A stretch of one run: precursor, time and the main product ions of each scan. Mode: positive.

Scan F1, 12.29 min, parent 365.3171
347.2600 : 100%,
273.2519 : 44%,
315.2758 : 36%,
295.1631 : 36%,
321.3789 : 25%,
135.1267 : 18%,
348.0967 : 16%,
100.1237 : 16%,
157.1902 : 14%,
309.3127 : 14%,
238.7397 : 13%,
149.1150 : 13%,
108.9974 : 13%,
305.2007 : 12%,
123.0096 : 12%,
271.1445 : 12%,
269.2701 : 12%,
307.1049 : 11%,
312.7882 : 11%,
329.2638 : 11%,
281.2436 : 11%,
323.2969 : 9%,
251.2589 : 9%,
233.1719 : 9%,
254.2595 : 9%,
159.0742 : 8%,
222.2163 : 8%,
322.3648 : 8%

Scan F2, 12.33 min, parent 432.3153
132.0396 : 100%,
415.4172 : 30%,
283.3023 : 28%,
399.1497 : 19%,
265.1799 : 17%,
326.3256 : 13%,
373.3362 : 10%,
397.3615 : 9%,
394.4821 : 7%,
396.7087 : 7%,
349.3160 : 7%,
337.1506 : 6%,
315.3926 : 6%,
167.1737 : 6%,
264.3287 : 6%,
294.2980 : 5%,
403.2693 : 5%,
400.3611 : 5%,
369.3064 : 5%,
333.4027 : 5%,
266.2372 : 4%,
145.0724 : 4%,
390.3835 : 4%,
404.9110 : 4%,
216.0978 : 4%,
133.0500 : 4%,
342.9747 : 4%,
158.0830 : 4%

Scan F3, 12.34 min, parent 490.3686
323.2447 : 100%,
322.2290 : 47%,
473.3831 : 42%,
472.3928 : 37%,
408.2064 : 26%,
432.1441 : 23%,
339.0136 : 22%,
341.8169 : 18%,
358.3474 : 18%,
284.2155 : 17%,
471.0819 : 12%,
324.2632 : 12%,
224.1462 : 11%,
424.2144 : 10%,
221.0194 : 10%,
448.5045 : 10%,
367.3468 : 10%,
246.2625 : 9%,
131.0547 : 9%,
455.2803 : 9%,
356.0778 : 8%,
282.9792 : 8%,
350.3107 : 7%,
441.3996 : 6%,
422.1705 : 6%,
218.0783 : 6%,
159.0184 : 6%,
252.0669 : 6%

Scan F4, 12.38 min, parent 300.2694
300.2695 : 100%,
300.1466 : 25%,
299.2576 : 16%,
299.3147 : 13%,
300.1767 : 8%,
300.2387 : 2%,
300.0938 : 2%,
300.3209 : 2%,
299.1675 : 1%,
300.2134 : 1%

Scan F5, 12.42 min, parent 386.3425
342.2551 : 100%,
304.1945 : 26%,
368.2381 : 13%,
367.3501 : 9%,
159.0226 : 5%,
105.0925 : 4%,
109.0535 : 4%,
171.0821 : 4%,
173.0499 : 3%,
146.9735 : 3%,
369.2997 : 3%,
97.0846 : 3%,
165.1152 : 3%,
95.0814 : 2%,
215.1110 : 2%,
163.0604 : 2%,
145.0631 : 2%,
287.1857 : 2%,
269.2182 : 2%,
273.1318 : 2%,
224.0802 : 2%,
351.3204 : 2%,
143.1595 : 2%,
129.0326 : 2%,
135.0832 : 2%,
279.3448 : 2%,
213.2396 : 2%,
261.3274 : 2%

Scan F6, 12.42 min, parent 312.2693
312.2700 : 100%,
311.2581 : 11%,
312.1784 : 5%,
312.3566 : 4%,
312.3256 : 3%,
312.0913 : 2%,
311.2931 : 1%,
311.3157 : 1%

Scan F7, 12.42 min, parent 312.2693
295.2261 : 100%,
284.3420 : 76%,
294.2213 : 59%,
169.1798 : 48%,
188.1372 : 33%,
267.1197 : 31%,
255.2753 : 31%,
266.2051 : 30%,
228.2191 : 29%,
253.0111 : 26%,
270.1287 : 25%,
219.1565 : 21%,
119.0878 : 20%,
220.1697 : 17%,
158.1119 : 17%,
109.0382 : 17%,
200.1436 : 12%,
116.0649 : 12%,
178.1698 : 12%,
191.1641 : 11%,
270.9466 : 11%,
278.0410 : 11%,
252.2354 : 11%,
140.1642 : 9%,
240.2437 : 9%,
213.1030 : 8%,
138.0959 : 8%,
254.0299 : 7%

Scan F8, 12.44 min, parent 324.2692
324.2696 : 100%,
323.2573 : 15%,
324.3261 : 5%,
324.1771 : 4%,
323.3068 : 2%,
324.0992 : 1%

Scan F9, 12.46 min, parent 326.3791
326.3790 : 100%,
326.2851 : 40%,
325.2731 : 13%,
326.1922 : 5%,
326.3451 : 5%,
326.1089 : 1%,
325.3223 : 1%

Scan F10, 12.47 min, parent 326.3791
326.3835 : 100%,
309.2617 : 65%,
308.2584 : 38%,
280.3329 : 27%,
267.2412 : 18%,
281.3092 : 16%,
192.1252 : 12%,
252.1747 : 10%,
256.2385 : 10%,
291.2707 : 8%,
312.3842 : 8%,
284.1174 : 7%,
294.0815 : 7%,
263.2621 : 7%,
284.9842 : 6%,
142.1096 : 5%,
265.3136 : 5%,
268.2575 : 5%,
229.1596 : 4%,
210.0831 : 4%,
262.3066 : 4%,
193.0697 : 4%,
131.1235 : 3%,
249.1116 : 3%,
232.0909 : 3%,
238.1976 : 3%,
260.2715 : 3%,
247.2571 : 3%

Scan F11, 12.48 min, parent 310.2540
310.2541 : 100%,
310.3085 : 25%,
310.1636 : 5%,
309.2419 : 4%,
310.0694 : 1%,
309.3262 : 1%

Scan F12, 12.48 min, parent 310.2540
293.3247 : 100%,
292.1818 : 30%,
228.2829 : 18%,
212.2640 : 14%,
254.2990 : 12%,
240.1886 : 11%,
226.1489 : 9%,
280.1104 : 8%,
170.0896 : 8%,
178.1373 : 7%,
149.1225 : 6%,
176.1127 : 6%,
156.1247 : 6%,
268.2046 : 6%,
121.1001 : 6%,
198.1748 : 5%,
163.1716 : 5%,
142.1234 : 4%,
247.2967 : 4%,
136.0953 : 4%,
274.2610 : 4%,
278.2795 : 3%,
209.1765 : 3%,
265.1333 : 3%,
186.1942 : 3%,
251.1315 : 3%,
100.0916 : 2%,
135.1743 : 2%

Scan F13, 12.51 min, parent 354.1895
228.0444 : 100%,
336.3359 : 61%,
335.2868 : 37%,
337.3255 : 33%,
309.3630 : 31%,
90.0914 : 23%,
296.0899 : 21%,
322.2185 : 16%,
294.1530 : 13%,
308.2931 : 13%,
295.2865 : 13%,
280.2946 : 13%,
186.2182 : 13%,
202.1129 : 12%,
344.7544 : 11%,
265.2402 : 11%,
230.1496 : 10%,
97.0926 : 10%,
85.1096 : 9%,
310.3314 : 9%,
326.2325 : 9%,
270.1749 : 9%,
109.0935 : 8%,
194.1570 : 8%,
304.3578 : 7%,
303.1970 : 7%,
214.0714 : 6%,
129.1299 : 6%

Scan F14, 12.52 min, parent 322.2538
322.2539 : 100%,
321.2419 : 11%,
322.1623 : 4%,
321.3227 : 1%,
322.0815 : 1%,
322.3110 : 1%,
322.2814 : 1%,
322.3231 : 1%,
321.2935 : 1%

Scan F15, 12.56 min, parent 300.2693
300.2696 : 100%,
300.1440 : 24%,
299.2577 : 13%,
300.1746 : 7%,
299.3144 : 6%,
300.3125 : 2%,
300.0915 : 1%,
300.2983 : 1%,
300.3304 : 1%,
300.2338 : 1%,
299.1652 : 1%

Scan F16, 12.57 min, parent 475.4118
458.2907 : 100%,
308.3101 : 74%,
457.3792 : 37%,
402.4161 : 14%,
419.3561 : 11%,
417.4840 : 10%,
371.3083 : 9%,
309.3230 : 9%,
456.6915 : 6%,
370.2482 : 6%,
415.7113 : 4%,
339.3239 : 4%,
393.3192 : 4%,
367.3861 : 4%,
375.2727 : 4%,
231.1556 : 3%,
352.3528 : 3%,
386.3314 : 3%,
306.2222 : 3%,
251.7573 : 3%,
201.8483 : 3%,
363.2811 : 3%,
392.1908 : 3%,
453.5305 : 2%,
344.2794 : 2%,
243.0685 : 2%,
467.3950 : 2%,
366.2049 : 2%

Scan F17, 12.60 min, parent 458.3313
132.0861 : 100%,
366.4377 : 31%,
309.2819 : 22%,
414.3141 : 21%,
441.2963 : 17%,
440.3659 : 10%,
292.1738 : 8%,
310.3186 : 6%,
400.1709 : 5%,
291.2564 : 5%,
293.2747 : 4%,
337.3475 : 4%,
403.3727 : 3%,
360.3390 : 3%,
424.2719 : 3%,
394.2824 : 3%,
398.2767 : 3%,
229.0536 : 3%,
346.3261 : 3%,
390.4125 : 2%,
295.2088 : 2%,
358.2611 : 2%,
439.0695 : 2%,
325.2029 : 2%,
158.1934 : 2%,
327.1890 : 2%,
413.1438 : 1%,
388.3871 : 1%

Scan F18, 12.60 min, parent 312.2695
312.2701 : 100%,
311.2971 : 49%,
312.3002 : 23%,
312.3617 : 15%,
311.2597 : 10%,
312.1785 : 5%,
312.3264 : 2%,
312.2429 : 2%,
312.2170 : 1%,
312.0882 : 1%,
312.2007 : 1%,
311.2285 : 1%

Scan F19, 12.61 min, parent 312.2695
294.3032 : 100%,
295.2456 : 99%,
252.1237 : 71%,
247.2250 : 70%,
113.0803 : 41%,
177.0816 : 40%,
188.1735 : 39%,
163.1105 : 37%,
276.2871 : 36%,
265.3139 : 34%,
187.1646 : 31%,
183.0836 : 26%,
256.2714 : 24%,
139.0836 : 18%,
157.1694 : 18%,
206.1390 : 16%,
140.1472 : 16%,
255.2612 : 12%,
136.0157 : 12%,
295.8768 : 7%,
223.2111 : 7%,
97.9305 : 6%,
200.1646 : 5%

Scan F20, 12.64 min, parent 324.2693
324.2697 : 100%,
323.2574 : 13%,
324.3210 : 10%,
324.1779 : 4%,
324.2402 : 2%,
324.0981 : 1%,
323.3053 : 1%,
323.1660 : 1%

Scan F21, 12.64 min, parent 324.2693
307.2666 : 100%,
282.2154 : 23%,
242.2647 : 21%,
156.1304 : 17%,
305.3553 : 16%,
213.1493 : 16%,
209.2213 : 16%,
184.0055 : 16%,
180.1406 : 13%,
264.2739 : 13%,
279.2924 : 12%,
289.3409 : 11%,
309.2122 : 11%,
212.2154 : 10%,
261.3155 : 9%,
278.2497 : 9%,
266.2649 : 8%,
128.1488 : 8%,
157.1120 : 8%,
112.0346 : 6%,
268.2345 : 6%,
254.2318 : 6%,
193.1086 : 5%,
177.2167 : 5%,
252.1983 : 4%,
87.0368 : 4%,
262.2281 : 4%,
142.0923 : 4%

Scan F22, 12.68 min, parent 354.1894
88.0765 : 100%,
336.1820 : 52%,
228.0599 : 32%,
308.2439 : 19%,
337.2442 : 15%,
103.0573 : 14%,
319.1869 : 7%,
175.1998 : 6%,
249.2235 : 6%,
109.1269 : 5%,
267.2422 : 5%,
322.6727 : 5%,
284.0714 : 4%,
318.3564 : 4%,
243.1350 : 4%,
173.1628 : 3%,
233.2732 : 3%,
310.2035 : 3%,
298.1116 : 3%,
345.2555 : 3%,
338.2689 : 3%,
195.0862 : 3%,
254.1781 : 3%,
290.2779 : 3%,
232.2478 : 3%,
311.1275 : 3%,
279.2627 : 2%,
263.1627 : 2%

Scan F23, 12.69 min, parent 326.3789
326.3791 : 100%,
326.2855 : 59%,
325.2734 : 17%,
326.1918 : 7%,
326.3445 : 7%,
325.3236 : 1%,
326.1028 : 1%

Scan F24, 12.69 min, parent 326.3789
308.3347 : 100%,
309.1733 : 80%,
267.1852 : 42%,
268.2433 : 35%,
171.0868 : 22%,
254.3101 : 13%,
291.2465 : 13%,
186.1267 : 12%,
183.0985 : 12%,
208.1323 : 12%,
97.0808 : 12%,
121.1297 : 10%,
219.9412 : 10%,
154.1664 : 10%,
253.2216 : 10%,
263.2057 : 9%,
298.0463 : 9%,
241.2078 : 9%,
311.2802 : 8%,
270.2488 : 8%,
256.3072 : 8%,
211.2219 : 8%,
179.1981 : 7%,
185.1660 : 7%,
199.8910 : 7%,
294.1735 : 7%,
138.0998 : 7%,
240.2071 : 6%

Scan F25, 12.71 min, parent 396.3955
160.1748 : 100%,
282.7625 : 87%,
197.0934 : 77%,
283.1117 : 75%,
308.1325 : 74%,
165.1909 : 72%,
272.1267 : 71%,
134.1103 : 69%,
159.9764 : 69%,
238.0835 : 66%,
236.0164 : 65%

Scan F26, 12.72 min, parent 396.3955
378.3027 : 100%,
379.3740 : 61%,
369.3270 : 20%,
351.3399 : 17%,
300.2886 : 17%,
197.1608 : 16%,
340.1956 : 14%,
281.1536 : 14%,
249.1185 : 13%,
376.2017 : 13%,
208.2161 : 12%,
294.2814 : 11%,
336.9560 : 11%,
171.0956 : 11%,
200.0776 : 10%,
284.2794 : 10%,
278.0444 : 10%,
235.0598 : 10%,
125.1628 : 9%,
158.0103 : 9%,
130.9977 : 8%,
327.2998 : 8%,
299.1356 : 8%,
192.1237 : 8%,
338.2397 : 8%,
264.1232 : 7%,
254.2391 : 7%,
151.1327 : 7%

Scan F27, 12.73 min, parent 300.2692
300.2694 : 100%,
300.1443 : 26%,
299.2574 : 11%,
300.1748 : 7%,
300.2955 : 2%,
300.2342 : 2%,
300.0859 : 1%,
300.3196 : 1%,
300.3307 : 1%,
299.1665 : 1%,
299.3111 : 1%

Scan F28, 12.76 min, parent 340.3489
257.5507 : 100%,
256.6072 : 86%,
258.3395 : 2%

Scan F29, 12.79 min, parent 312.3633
312.3631 : 100%,
312.2703 : 68%,
312.3295 : 15%,
311.2591 : 3%,
312.1798 : 3%,
312.2397 : 1%,
311.2964 : 1%,
312.0858 : 1%

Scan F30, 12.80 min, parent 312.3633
295.2955 : 100%,
294.3329 : 36%,
284.3337 : 22%,
254.2091 : 21%,
122.1378 : 20%,
224.1514 : 15%,
280.2455 : 15%,
277.3209 : 14%,
231.2902 : 14%,
242.2883 : 12%,
154.1461 : 12%,
270.1539 : 9%,
237.2762 : 7%,
149.0905 : 7%,
220.1944 : 6%,
256.2066 : 6%,
199.0865 : 6%,
143.9271 : 5%,
236.2231 : 4%,
268.2731 : 4%,
225.1987 : 3%,
297.2597 : 2%,
132.1348 : 1%

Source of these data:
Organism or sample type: Homo sapiens
Acquired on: LTQ Orbitrap Velos
Study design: Lipidomics of human HEK293T cells to see how SARS-CoV-2 changes host lipids. Cells were either infected with SARS-CoV-2 or mock-infected, or transfected with individual viral proteins or an empty vector control.
Run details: strain: HEK293T-ACE2; treatment: SARS-CoV-2 infection (USA-WA1/2020); material: cells
Dataset: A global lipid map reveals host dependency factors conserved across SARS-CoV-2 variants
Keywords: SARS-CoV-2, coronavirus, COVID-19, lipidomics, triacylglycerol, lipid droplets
